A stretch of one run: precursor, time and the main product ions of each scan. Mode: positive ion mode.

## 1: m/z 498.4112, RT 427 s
133.0898 (100), 89.0645 (73), 177.1152 (40), 85.1059 (20), 481.3772 (20), 327.2023 (15), 155.1852 (13), 243.2343 (12), 199.2085 (9), 134.0960 (7)

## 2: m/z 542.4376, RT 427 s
133.0899 (100), 89.0645 (66), 177.1157 (49), 540.3397 (23), 525.4045 (18), 85.1057 (17), 155.1850 (13), 540.8434 (13), 199.2070 (10), 371.2333 (9)

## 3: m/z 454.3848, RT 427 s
133.0900 (100), 89.0644 (89), 177.1170 (32), 283.1786 (28), 162.0264 (23), 85.1058 (20), 155.1840 (15), 437.3481 (14), 239.1548 (10), 178.1204 (10)

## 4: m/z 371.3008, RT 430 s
324.3297 (100), 325.3342 (46), 135.1208 (34), 161.1354 (29), 147.1208 (28), 95.0896 (26), 369.3870 (25), 109.1058 (25), 215.1827 (25), 133.1044 (24)

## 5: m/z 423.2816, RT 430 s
405.2635 (100), 311.1512 (50), 281.1763 (35), 406.2626 (26), 371.3006 (18), 165.0947 (14), 145.1039 (10), 312.1511 (9), 105.0753 (9), 107.0902 (9)

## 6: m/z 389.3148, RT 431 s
225.0466 (100), 223.0673 (57), 299.0644 (33), 226.0460 (22), 224.0678 (14), 227.0433 (11), 167.0597 (11), 300.0647 (10), 207.0362 (9), 371.2959 (7)

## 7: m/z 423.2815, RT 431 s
405.2634 (100), 311.1501 (56), 281.1753 (36), 406.2712 (28), 165.0940 (12), 293.1365 (10), 175.1146 (8), 407.2747 (7), 371.2951 (6), 163.1516 (6)

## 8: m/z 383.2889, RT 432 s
125.1005 (100), 111.0485 (69), 101.0644 (61), 129.0573 (44), 381.3342 (36), 107.0909 (29), 81.0752 (24), 324.3314 (23), 83.0549 (21), 135.1208 (12)

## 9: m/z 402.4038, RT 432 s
340.3597 (100), 296.3344 (23), 341.3624 (23), 137.0645 (10), 311.2977 (9), 88.0813 (9), 133.9758 (8), 115.9631 (7), 296.3002 (6), 384.3870 (6)

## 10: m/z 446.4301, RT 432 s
446.4234 (100), 340.3602 (80), 341.3647 (22), 384.3850 (13), 296.2966 (9), 385.3880 (9), 151.0793 (8), 428.4112 (8), 88.0808 (4), 297.3019 (4)

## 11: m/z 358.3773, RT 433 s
296.3347 (100), 297.3376 (18), 340.3588 (18), 313.1640 (13), 106.0907 (8), 315.1614 (5), 102.0966 (4), 95.0891 (4), 341.3682 (4)

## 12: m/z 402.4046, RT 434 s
151.0794 (100), 296.3355 (100), 340.3603 (82), 296.2982 (40), 341.3637 (36), 297.3371 (33), 133.9752 (15), 191.1102 (14), 115.9643 (13), 95.0901 (12)

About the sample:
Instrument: impact
Preparation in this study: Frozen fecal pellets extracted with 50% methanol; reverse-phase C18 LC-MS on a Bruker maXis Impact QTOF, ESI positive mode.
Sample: method: LC-MS C18 positive ESI, maXis Impact; run type: pooled QC
Keywords: Chagas, fecal, Trypanosoma cruzi
Repository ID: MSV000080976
